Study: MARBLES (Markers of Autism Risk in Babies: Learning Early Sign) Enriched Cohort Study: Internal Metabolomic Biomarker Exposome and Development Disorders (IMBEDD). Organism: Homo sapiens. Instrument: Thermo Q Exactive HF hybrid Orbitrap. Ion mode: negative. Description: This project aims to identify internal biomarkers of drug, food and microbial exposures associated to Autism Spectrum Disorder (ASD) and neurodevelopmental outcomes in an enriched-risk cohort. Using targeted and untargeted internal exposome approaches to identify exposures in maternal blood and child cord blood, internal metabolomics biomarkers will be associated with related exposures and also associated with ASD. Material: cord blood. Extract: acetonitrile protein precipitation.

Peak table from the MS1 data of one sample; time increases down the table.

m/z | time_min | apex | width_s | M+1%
290.076 | 0.55 | 3.9e5 | 4 | -
334.027 | 0.55 | 3.3e5 | 3 | -
719.101 | 0.55 | 3.2e5 | 4 | -
233.067 | 0.55 | 2.9e5 | 4 | -
143.083 | 0.55 | 2.8e5 | 2 | -
320.063 | 0.55 | 2.8e5 | 3 | -
426.023 | 0.55 | 2.5e5 | 2 | -
98.967 | 0.55 | 2.5e5 | 5 | -
145.540 | 0.55 | 5.0e5 | 3 | -
672.064 | 0.55 | 3.8e5 | 4 | -
280.097 | 0.55 | 3.6e5 | 3 | -
296.617 | 0.55 | 3.4e5 | 3 | -
527.134 | 0.55 | 3.1e5 | 6 | -
486.562 | 0.55 | 2.9e5 | 1 | -
467.589 | 0.55 | 2.9e5 | 5 | -
303.611 | 0.55 | 2.7e5 | 4 | -
90.029 | 0.55 | 2.7e5 | 2 | -
1274.416 | 0.55 | 2.6e5 | 3 | -
111.009 | 0.55 | 1.4e5 | 2 | -
246.004 | 0.55 | 1.3e5 | 4 | -
234.082 | 0.56 | 5.0e5 | 3 | -
261.073 | 0.56 | 4.4e5 | 7 | -
117.222 | 0.56 | 4.2e5 | 4 | -
280.612 | 0.56 | 4.0e5 | 1 | -
424.119 | 0.56 | 3.8e5 | 4 | -
255.070 | 0.56 | 3.0e5 | 1 | -
625.116 | 0.56 | 3.0e5 | 2 | -
390.064 | 0.56 | 5.9e5 | 3 | -
897.238 | 0.56 | 4.7e5 | 3 | -
632.108 | 0.56 | 4.1e5 | 2 | 72
224.125 | 0.56 | 3.6e5 | 8 | -
229.018 | 0.56 | 3.5e5 | 5 | -
256.078 | 0.56 | 3.3e5 | 2 | -
294.113 | 0.56 | 3.3e5 | 2 | -
807.208 | 0.56 | 3.0e5 | 2 | -
173.987 | 0.56 | 1.7e5 | 3 | -
721.289 | 0.57 | 6.4e5 | 5 | -
252.057 | 0.57 | 4.9e5 | 2 | -
157.022 | 0.57 | 4.9e5 | 5 | -
395.131 | 0.57 | 4.7e5 | 2 | -
512.104 | 0.57 | 4.0e5 | 2 | -
176.003 | 0.57 | 3.7e5 | 4 | -
336.160 | 0.57 | 3.6e5 | 2 | -
479.099 | 0.57 | 3.3e5 | 1 | -
837.201 | 0.57 | 3.2e5 | 4 | -
617.739 | 0.57 | 1.6e5 | 5 | -
527.221 | 0.57 | 6.5e5 | 6 | -
468.845 | 0.57 | 6.3e5 | 3 | -
264.989 | 0.57 | 4.6e5 | 2 | -
627.115 | 0.57 | 4.4e5 | 3 | -
381.969 | 0.57 | 3.7e5 | 3 | -
286.604 | 0.57 | 3.2e5 | 2 | -
448.089 | 0.57 | 3.2e5 | 2 | -
254.545 | 0.57 | 1.9e5 | 2 | -
149.009 | 0.58 | 6.5e5 | 3 | -
422.073 | 0.58 | 6.3e5 | 2 | -
476.084 | 0.58 | 5.7e5 | 3 | -
829.177 | 0.58 | 5.6e5 | 2 | -
254.982 | 0.58 | 5.2e5 | 2 | -
636.087 | 0.58 | 5.2e5 | 4 | -
367.005 | 0.58 | 4.8e5 | 3 | -
563.117 | 0.58 | 4.4e5 | 4 | -
142.973 | 0.58 | 4.4e5 | 2 | -
247.575 | 0.58 | 4.3e5 | 4 | -
462.068 | 0.58 | 4.3e5 | 3 | -
195.976 | 0.58 | 4.2e5 | 2 | -
391.123 | 0.58 | 4.0e5 | 3 | -
223.970 | 0.58 | 3.5e5 | 1 | -
289.758 | 0.58 | 2.2e5 | 3 | -
283.053 | 0.58 | 6.1e5 | 3 | -
199.970 | 0.58 | 5.8e5 | 3 | -
136.033 | 0.58 | 5.4e5 | 3 | -
529.128 | 0.58 | 5.2e5 | 2 | -
390.971 | 0.58 | 4.8e5 | 4 | -
845.156 | 0.58 | 4.6e5 | 3 | -
162.041 | 0.58 | 4.3e5 | 3 | -
140.976 | 0.58 | 3.9e5 | 3 | -
839.137 | 0.58 | 3.8e5 | 1 | -
459.122 | 0.58 | 3.8e5 | 3 | -
321.114 | 0.58 | 3.7e5 | 2 | -
146.867 | 0.58 | 2.4e5 | 3 | -
286.060 | 0.58 | 1.7e5 | 1 | -
193.979 | 0.58 | 1.7e5 | 2 | -
401.151 | 0.58 | 6.5e5 | 3 | -
347.085 | 0.58 | 6.2e5 | 3 | -
527.723 | 0.58 | 5.2e5 | 2 | -
130.957 | 0.58 | 5.1e5 | 7 | -
295.609 | 0.58 | 5.1e5 | 2 | -
277.033 | 0.58 | 4.7e5 | 1 | -
207.021 | 0.58 | 4.7e5 | 6 | -
129.039 | 0.58 | 4.3e5 | 3 | -
304.071 | 0.58 | 3.8e5 | 1 | -
377.086 | 0.58 | 2.4e5 | 2 | -
746.138 | 0.58 | 2.0e5 | 2 | -
387.079 | 0.59 | 6.3e5 | 4 | -
310.091 | 0.59 | 5.4e5 | 1 | -
274.105 | 0.59 | 4.5e5 | 2 | -
400.546 | 0.59 | 4.3e5 | 2 | -
308.099 | 0.59 | 4.3e5 | 4 | -
126.003 | 0.59 | 4.2e5 | 2 | -
379.097 | 0.59 | 2.5e5 | 2 | -
154.028 | 0.59 | 2.5e5 | 2 | -
182.032 | 0.59 | 6.1e5 | 6 | -
681.053 | 0.59 | 5.8e5 | 1 | -
183.036 | 0.59 | 5.5e5 | 2 | -
243.062 | 0.59 | 5.1e5 | 1 | -
433.015 | 0.59 | 4.6e5 | 1 | -
615.281 | 0.59 | 3.8e5 | 2 | -
110.537 | 0.59 | 1.6e5 | 3 | -
168.837 | 0.60 | 6.1e5 | 2 | -
172.830 | 0.60 | 5.7e5 | 2 | -
230.079 | 0.60 | 5.3e5 | 4 | -
649.122 | 0.60 | 4.9e5 | 1 | -
185.057 | 0.60 | 4.8e5 | 7 | -
239.551 | 0.60 | 4.7e5 | 7 | -
373.009 | 0.60 | 4.6e5 | 3 | -
232.551 | 0.60 | 4.5e5 | 5 | -
235.970 | 0.60 | 4.2e5 | 4 | -
300.599 | 0.60 | 2.2e5 | 1 | -
403.114 | 0.60 | 5.9e5 | 1 | -
217.089 | 0.60 | 5.7e5 | 6 | -
519.175 | 0.60 | 3.8e5 | 4 | -
433.025 | 0.60 | 3.7e5 | 1 | -
282.016 | 0.60 | 2.1e5 | 1 | -
223.113 | 0.61 | 6.2e5 | 7 | -
291.037 | 0.61 | 5.9e5 | 1 | -
308.116 | 0.61 | 5.5e5 | 6 | -
168.018 | 0.61 | 5.4e5 | 2 | -
446.945 | 0.61 | 5.3e5 | 2 | -
183.963 | 0.61 | 4.8e5 | 1 | -
116.035 | 0.61 | 2.3e5 | 5 | -
116.044 | 0.61 | 2.3e5 | 2 | -
299.081 | 0.61 | 6.4e5 | 3 | -
203.021 | 0.61 | 6.2e5 | 8 | -
262.976 | 0.61 | 6.1e5 | 2 | -
161.046 | 0.61 | 6.1e5 | 2 | -
234.860 | 0.61 | 6.0e5 | 3 | -
273.026 | 0.61 | 5.8e5 | 2 | -
216.969 | 0.61 | 5.7e5 | 8 | -
204.005 | 0.61 | 5.5e5 | 2 | -
223.029 | 0.61 | 4.4e5 | 2 | -
272.843 | 0.61 | 4.2e5 | 1 | -
160.008 | 0.61 | 4.1e5 | 2 | -
584.844 | 0.62 | 5.6e5 | 2 | -
147.067 | 0.62 | 5.5e5 | 3 | -
390.906 | 0.62 | 5.5e5 | 2 | -
239.925 | 0.62 | 5.3e5 | 1 | -
185.023 | 0.62 | 5.1e5 | 1 | -
297.884 | 0.62 | 4.4e5 | 2 | -
248.081 | 0.62 | 4.3e5 | 1 | -
564.587 | 0.62 | 6.1e5 | 3 | -
320.935 | 0.62 | 6.1e5 | 2 | -
288.114 | 0.62 | 5.7e5 | 3 | -
288.923 | 0.62 | 5.5e5 | 4 | -
452.950 | 0.62 | 4.6e5 | 2 | -
512.917 | 0.62 | 4.4e5 | 1 | -
440.681 | 0.62 | 6.4e5 | 2 | -
545.725 | 0.62 | 6.3e5 | 2 | -
555.637 | 0.62 | 4.8e5 | 2 | -
571.611 | 0.63 | 6.3e5 | 3 | -
584.855 | 0.63 | 6.2e5 | 3 | -
332.751 | 0.63 | 5.7e5 | 2 | -
394.929 | 0.63 | 5.4e5 | 2 | -
130.051 | 0.63 | 4.6e5 | 7 | -
504.913 | 0.63 | 4.2e5 | 3 | -
456.654 | 0.63 | 6.4e5 | 3 | -
253.567 | 0.63 | 5.9e5 | 3 | -
382.812 | 0.63 | 5.6e5 | 4 | -
557.634 | 0.63 | 4.3e5 | 2 | -
354.942 | 0.64 | 5.9e5 | 4 | -
572.573 | 0.64 | 5.7e5 | 2 | -
606.836 | 0.64 | 5.3e5 | 4 | -
566.656 | 0.64 | 5.2e5 | 2 | -
514.613 | 0.64 | 5.0e5 | 2 | -
566.883 | 0.64 | 4.9e5 | 2 | -
352.945 | 0.64 | 4.9e5 | 3 | -
550.680 | 0.64 | 4.5e5 | 2 | -
390.710 | 0.64 | 4.1e5 | 2 | -
410.904 | 0.64 | 2.3e5 | 1 | -
240.088 | 0.64 | 6.3e5 | 4 | -
824.378 | 0.64 | 6.1e5 | 2 | -
569.614 | 0.64 | 5.8e5 | 1 | -
582.857 | 0.64 | 4.7e5 | 2 | -
296.983 | 0.64 | 4.6e5 | 3 | -
141.014 | 0.64 | 4.5e5 | 3 | -
324.854 | 0.65 | 6.4e5 | 4 | -
652.497 | 0.65 | 6.2e5 | 3 | -
830.369 | 0.65 | 5.8e5 | 2 | -
573.608 | 0.65 | 5.6e5 | 2 | -
522.601 | 0.65 | 5.5e5 | 3 | -
538.575 | 0.65 | 5.4e5 | 2 | -
254.574 | 0.65 | 5.0e5 | 4 | -
348.725 | 0.65 | 5.0e5 | 2 | -
588.546 | 0.65 | 4.3e5 | 2 | -
484.901 | 0.65 | 4.2e5 | 2 | -
244.788 | 0.65 | 4.1e5 | 2 | -
243.074 | 0.65 | 6.1e5 | 6 | -
464.643 | 0.65 | 5.6e5 | 1 | -
394.792 | 0.65 | 5.6e5 | 2 | -
424.946 | 0.65 | 5.5e5 | 4 | -
230.811 | 0.65 | 4.8e5 | 4 | -
414.670 | 0.65 | 6.4e5 | 2 | -
266.895 | 0.65 | 5.9e5 | 4 | -
390.844 | 0.65 | 5.6e5 | 3 | -
840.353 | 0.65 | 5.1e5 | 3 | -
378.818 | 0.66 | 6.2e5 | 3 | -
268.065 | 0.66 | 5.7e5 | 3 | -
612.510 | 0.66 | 5.7e5 | 2 | -
406.684 | 0.66 | 5.4e5 | 2 | -
482.904 | 0.66 | 4.4e5 | 4 | -
220.916 | 0.66 | 5.9e5 | 3 | -
598.532 | 0.66 | 5.7e5 | 2 | -
164.954 | 0.66 | 4.9e5 | 2 | -
187.009 | 0.66 | 2.8e5 | 2 | -
524.898 | 0.67 | 5.8e5 | 4 | -
92.923 | 0.67 | 5.3e5 | 3 | -
710.456 | 0.67 | 5.0e5 | 2 | -
366.740 | 0.67 | 4.9e5 | 3 | -
240.057 | 0.67 | 4.1e5 | 2 | -
112.897 | 0.67 | 5.9e5 | 5 | -
388.996 | 0.67 | 5.2e5 | 5 | -
240.793 | 0.68 | 6.4e5 | 3 | -
129.029 | 0.68 | 5.6e5 | 5 | -
183.963 | 0.68 | 4.5e5 | 2 | -
348.859 | 0.68 | 6.2e5 | 3 | -
223.054 | 0.68 | 6.2e5 | 4 | -
233.058 | 0.68 | 5.7e5 | 3 | -
470.677 | 0.68 | 5.5e5 | 3 | -
602.569 | 0.68 | 5.4e5 | 2 | -
241.057 | 0.68 | 5.2e5 | 6 | -
306.830 | 0.68 | 5.1e5 | 3 | -
396.745 | 0.68 | 4.9e5 | 2 | -
388.847 | 0.68 | 4.4e5 | 1 | -
428.693 | 0.69 | 5.2e5 | 2 | -
315.140 | 0.69 | 5.2e5 | 3 | -
312.775 | 0.69 | 4.6e5 | 3 | -
449.009 | 0.69 | 4.0e5 | 2 | -
290.900 | 0.69 | 3.9e5 | 3 | -
253.083 | 0.69 | 6.3e5 | 2 | -
364.789 | 0.69 | 6.2e5 | 4 | -
406.818 | 0.69 | 5.8e5 | 4 | -
381.102 | 0.69 | 5.5e5 | 3 | -
309.120 | 0.69 | 5.0e5 | 4 | -
130.958 | 0.69 | 4.9e5 | 3 | -
269.961 | 0.69 | 4.8e5 | 6 | -
282.824 | 0.69 | 3.9e5 | 3 | -
280.622 | 0.70 | 6.4e5 | 4 | -
263.629 | 0.70 | 6.2e5 | 3 | -
420.751 | 0.70 | 6.2e5 | 3 | -
232.078 | 0.70 | 5.3e5 | 3 | -
378.766 | 0.70 | 6.0e5 | 2 | -
700.179 | 0.70 | 5.0e5 | 6 | -
207.021 | 0.70 | 4.5e5 | 3 | -
356.847 | 0.71 | 6.0e5 | 3 | -
340.917 | 0.71 | 5.7e5 | 3 | -
190.966 | 0.71 | 5.6e5 | 2 | -
354.849 | 0.71 | 6.1e5 | 2 | -
350.090 | 0.71 | 5.6e5 | 3 | -
356.891 | 0.71 | 5.4e5 | 1 | -
430.780 | 0.71 | 5.1e5 | 2 | -
253.093 | 0.71 | 4.8e5 | 2 | -
280.612 | 0.71 | 4.8e5 | 2 | -
382.850 | 0.72 | 6.0e5 | 1 | -
320.807 | 0.72 | 5.9e5 | 3 | -
101.061 | 0.72 | 5.5e5 | 4 | -
222.031 | 0.72 | 5.2e5 | 3 | -
434.974 | 0.72 | 4.7e5 | 4 | -
328.839 | 0.72 | 4.7e5 | 2 | -
298.932 | 0.72 | 4.5e5 | 3 | -
229.018 | 0.72 | 4.2e5 | 2 | -
926.117 | 0.72 | 6.1e5 | 3 | -
248.088 | 0.72 | 5.3e5 | 3 | -
370.824 | 0.72 | 5.2e5 | 2 | -
121.030 | 0.72 | 4.9e5 | 6 | -
663.233 | 0.72 | 3.9e5 | 5 | -
334.090 | 0.72 | 2.8e5 | 4 | -
507.261 | 0.73 | 6.3e5 | 2 | -
425.201 | 0.73 | 4.9e5 | 3 | -
304.107 | 0.73 | 4.8e5 | 1 | -
328.664 | 0.73 | 3.9e5 | 2 | -
390.881 | 0.73 | 5.7e5 | 2 | -
352.998 | 0.73 | 5.1e5 | 4 | -
93.035 | 0.73 | 4.2e5 | 2 | -
469.067 | 0.73 | 4.1e5 | 2 | -
331.802 | 0.73 | 3.4e5 | 2 | -
188.007 | 0.73 | 6.4e5 | 4 | -
307.065 | 0.73 | 6.2e5 | 2 | -
254.044 | 0.73 | 6.1e5 | 4 | -
243.063 | 0.73 | 5.3e5 | 5 | -
467.212 | 0.73 | 5.1e5 | 2 | -
373.003 | 0.73 | 5.1e5 | 3 | -
331.995 | 0.73 | 4.7e5 | 5 | -
631.244 | 0.73 | 4.4e5 | 2 | -
403.035 | 0.73 | 4.4e5 | 2 | -
243.034 | 0.73 | 4.0e5 | 2 | -
503.229 | 0.73 | 2.0e5 | 3 | -
292.081 | 0.73 | 1.8e5 | 3 | -
320.935 | 0.74 | 6.3e5 | 3 | -
336.909 | 0.74 | 6.0e5 | 1 | -
374.907 | 0.74 | 3.9e5 | 3 | -
270.880 | 0.74 | 3.9e5 | 2 | -
291.175 | 0.74 | 2.5e5 | 4 | -
314.054 | 0.74 | 6.5e5 | 3 | -
151.026 | 0.74 | 4.5e5 | 1 | -
143.035 | 0.74 | 4.3e5 | 5 | -
283.053 | 0.74 | 4.0e5 | 1 | -
361.037 | 0.74 | 3.9e5 | 3 | -
256.903 | 0.74 | 3.8e5 | 4 | -
311.141 | 0.74 | 3.6e5 | 3 | -
105.038 | 0.75 | 6.4e5 | 3 | -
315.043 | 0.75 | 5.1e5 | 5 | -
266.063 | 0.75 | 4.5e5 | 2 | -
186.039 | 0.75 | 4.2e5 | 5 | -
286.125 | 0.75 | 4.0e5 | 2 | -
156.028 | 0.75 | 3.3e5 | 3 | -
290.992 | 0.75 | 3.2e5 | 3 | -
397.170 | 0.75 | 6.4e5 | 3 | -
213.050 | 0.75 | 6.3e5 | 5 | -
279.117 | 0.75 | 6.0e5 | 3 | -
339.058 | 0.75 | 5.9e5 | 2 | -
233.078 | 0.75 | 5.6e5 | 3 | -
149.055 | 0.75 | 5.3e5 | 2 | -
191.995 | 0.75 | 4.2e5 | 3 | -
289.068 | 0.75 | 3.0e5 | 4 | -
248.054 | 0.75 | 2.6e5 | 3 | -
148.044 | 0.76 | 6.5e5 | 4 | -
171.103 | 0.76 | 6.3e5 | 4 | -
233.086 | 0.76 | 4.9e5 | 3 | -
347.085 | 0.76 | 3.7e5 | 2 | -
182.067 | 0.76 | 3.2e5 | 1 | -
371.160 | 0.76 | 5.4e5 | 3 | -
232.085 | 0.76 | 4.3e5 | 5 | -
349.112 | 0.76 | 3.1e5 | 3 | -
304.135 | 0.76 | 3.0e5 | 2 | -
176.093 | 0.76 | 2.9e5 | 2 | -
1274.370 | 0.76 | 2.6e5 | 2 | -
277.033 | 0.76 | 2.3e5 | 2 | -
493.281 | 0.76 | 5.0e5 | 4 | -
168.060 | 0.76 | 3.8e5 | 3 | -
465.306 | 0.76 | 3.4e5 | 3 | -
294.899 | 0.76 | 3.0e5 | 3 | -
389.167 | 0.76 | 2.8e5 | 3 | -
131.046 | 0.76 | 2.8e5 | 1 | -
247.044 | 0.76 | 2.5e5 | 4 | -
383.031 | 0.76 | 2.4e5 | 4 | -
242.177 | 0.76 | 2.3e5 | 2 | -
449.255 | 0.77 | 4.1e5 | 3 | -
496.300 | 0.77 | 3.8e5 | 5 | -
281.123 | 0.77 | 2.8e5 | 2 | -
350.156 | 0.77 | 2.6e5 | 2 | -
249.051 | 0.77 | 2.1e5 | 2 | -
222.050 | 0.77 | 2.0e5 | 3 | -
255.114 | 0.77 | 6.1e5 | 6 | -
280.626 | 0.77 | 5.4e5 | 3 | -
232.945 | 0.77 | 3.0e5 | 6 | -
207.078 | 0.77 | 2.4e5 | 3 | -
197.057 | 0.77 | 2.3e5 | 2 | -
136.052 | 0.77 | 2.3e5 | 2 | -
89.030 | 0.77 | 2.2e5 | 2 | -
369.155 | 0.78 | 6.2e5 | 4 | 29
309.023 | 0.78 | 4.5e5 | 2 | -
121.051 | 0.78 | 3.7e5 | 5 | -
329.270 | 0.78 | 3.0e5 | 2 | -
321.052 | 0.78 | 2.4e5 | 2 | -
278.925 | 0.78 | 2.4e5 | 6 | -
298.066 | 0.78 | 2.0e5 | 1 | -
300.047 | 0.78 | 1.7e5 | 2 | -
141.092 | 0.78 | 3.0e5 | 3 | -
455.248 | 0.78 | 2.6e5 | 2 | -
211.098 | 0.79 | 1.8e5 | 2 | -
369.165 | 0.79 | 2.7e5 | 5 | -
129.008 | 0.79 | 2.1e5 | 2 | -
117.237 | 0.79 | 1.8e5 | 3 | -
581.242 | 0.80 | 2.5e5 | 3 | -
246.906 | 0.80 | 2.2e5 | 3 | -
378.102 | 0.80 | 1.7e5 | 2 | -
436.928 | 0.80 | 2.1e5 | 9 | -
314.969 | 0.80 | 1.6e5 | 6 | -
129.092 | 0.80 | 2.9e5 | 3 | -
244.908 | 0.80 | 2.5e5 | 3 | -
440.902 | 0.80 | 1.8e5 | 12 | -
494.285 | 0.80 | 1.4e5 | 3 | -
292.883 | 0.80 | 1.1e5 | 4 | -
117.233 | 0.81 | 5.4e5 | 3 | -
128.005 | 0.81 | 2.8e5 | 24 | -
232.966 | 0.81 | 2.5e5 | 8 | -
429.232 | 0.81 | 1.5e5 | 3 | -
426.866 | 0.81 | 1.3e5 | 6 | -
1249.052 | 0.81 | 1.2e5 | 3 | -
385.161 | 0.81 | 1.1e5 | 1 | -
208.921 | 0.81 | 9.4e4 | 2 | -
452.902 | 0.81 | 2.2e5 | 9 | -
129.008 | 0.81 | 1.5e5 | 1 | -
142.950 | 0.81 | 1.2e5 | 2 | -
384.915 | 0.82 | 2.4e5 | 9 | -
478.879 | 0.82 | 1.4e5 | 7 | -
522.869 | 0.82 | 1.3e5 | 3 | -
144.976 | 0.82 | 1.3e5 | 2 | -
642.851 | 0.82 | 9.0e4 | 2 | -
468.833 | 0.82 | 1.5e5 | 4 | -
